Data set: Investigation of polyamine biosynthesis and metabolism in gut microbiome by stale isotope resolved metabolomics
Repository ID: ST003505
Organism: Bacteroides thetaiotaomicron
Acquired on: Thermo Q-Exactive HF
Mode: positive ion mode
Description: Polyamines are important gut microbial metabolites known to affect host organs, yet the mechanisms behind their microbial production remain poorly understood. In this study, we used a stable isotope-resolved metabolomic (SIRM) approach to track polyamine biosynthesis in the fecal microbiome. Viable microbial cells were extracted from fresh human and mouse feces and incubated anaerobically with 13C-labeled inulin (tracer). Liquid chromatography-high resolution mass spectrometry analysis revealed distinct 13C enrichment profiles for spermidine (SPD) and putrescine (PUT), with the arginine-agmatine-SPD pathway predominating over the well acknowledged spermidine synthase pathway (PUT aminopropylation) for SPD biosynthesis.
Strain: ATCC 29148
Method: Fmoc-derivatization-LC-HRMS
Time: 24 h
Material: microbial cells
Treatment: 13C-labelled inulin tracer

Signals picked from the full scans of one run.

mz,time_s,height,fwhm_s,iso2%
88.024,457,1.0e6,6,-
266.166,457,8.7e5,11,-
362.326,457,7.1e5,9,-
457.187,457,2.6e6,10,-
120.081,457,8.8e5,11,-
264.159,458,2.7e6,11,-
166.086,458,8.8e5,10,-
492.213,458,8.0e5,12,-
125.986,458,3.4e6,23,-
102.510,459,1.7e6,67,-
111.039,460,6.2e6,36,-
102.034,460,5.5e6,38,-
452.181,460,8.3e5,9,16
480.249,460,7.6e5,15,-
295.102,460,7.4e5,10,-
318.300,461,2.8e6,11,-
171.092,461,1.5e6,10,-
97.992,462,2.0e6,145,-
123.041,462,1.7e6,95,-
551.250,462,1.5e6,12,-
145.035,462,1.2e6,75,-
420.155,462,9.8e5,9,14
225.575,462,7.9e5,8,-
149.023,463,2.0e6,18,-
238.126,463,1.7e6,10,-
88.024,463,1.2e6,10,-
251.575,463,1.1e6,7,-
467.197,463,7.4e5,7,-
252.594,463,4.1e6,7,-
508.203,463,3.4e6,8,6
453.160,464,2.0e6,9,15
385.149,464,7.7e5,6,-
225.073,465,3.3e6,9,-
234.078,465,1.8e6,8,-
182.055,465,1.1e6,7,-
448.681,465,8.0e5,6,-
344.107,466,1.0e6,7,-
256.113,466,7.5e5,9,-
294.301,466,4.5e6,12,-
289.284,466,3.4e6,12,-
287.277,466,3.0e6,12,-
215.103,466,2.7e6,13,-
191.060,466,2.4e6,6,-
110.020,466,2.0e6,46,-
118.087,466,1.8e6,45,-
189.123,466,1.6e6,12,-
397.212,466,1.5e6,10,-
296.308,466,1.4e6,13,-
604.308,466,1.3e6,9,-
226.063,466,1.2e6,8,-
594.300,466,9.6e5,14,-
139.018,466,8.9e5,11,-
256.263,466,8.1e5,10,-
441.203,466,7.5e5,11,-
392.640,466,7.1e5,11,-
111.039,467,5.6e6,6,-
284.128,467,4.8e6,9,-
98.512,467,3.8e6,59,-
373.623,467,1.2e6,5,-
106.050,467,1.1e6,11,-
635.831,467,9.9e5,11,-
306.110,467,9.3e5,7,-
240.138,467,8.8e5,11,-
192.138,468,1.0e6,10,-
281.597,468,8.2e5,8,-
593.296,468,2.3e6,17,-
392.138,468,1.6e6,5,-
345.592,469,8.5e5,15,-
605.186,469,8.3e5,5,-
196.039,469,7.5e5,7,-
189.044,469,5.5e6,11,-
381.103,469,5.0e6,19,-
358.086,469,3.8e6,20,-
368.197,469,3.7e6,10,-
173.092,469,1.2e6,12,-
352.027,469,8.1e5,19,-
193.159,469,7.5e5,15,-
409.097,469,7.5e5,12,-
386.081,470,3.1e6,12,-
433.174,470,1.6e6,7,-
390.179,470,7.6e5,8,-
383.160,471,5.8e6,11,-
524.239,471,5.7e6,11,7
417.142,471,1.8e6,5,-
466.132,471,1.7e6,8,-
315.134,471,1.7e6,13,-
393.053,471,9.4e5,25,-
485.154,471,7.4e5,9,-
186.541,471,1.6e6,18,-
401.047,471,1.1e6,13,-
208.568,471,1.0e6,8,-
317.582,471,9.7e5,10,-
386.170,471,7.2e5,9,-
179.095,472,2.0e6,3,-
375.111,472,1.5e6,8,-
209.557,472,1.5e6,11,-
361.152,472,9.6e5,8,-
178.948,472,7.5e5,7,-
619.165,472,4.3e6,11,-
411.086,472,3.5e6,12,-
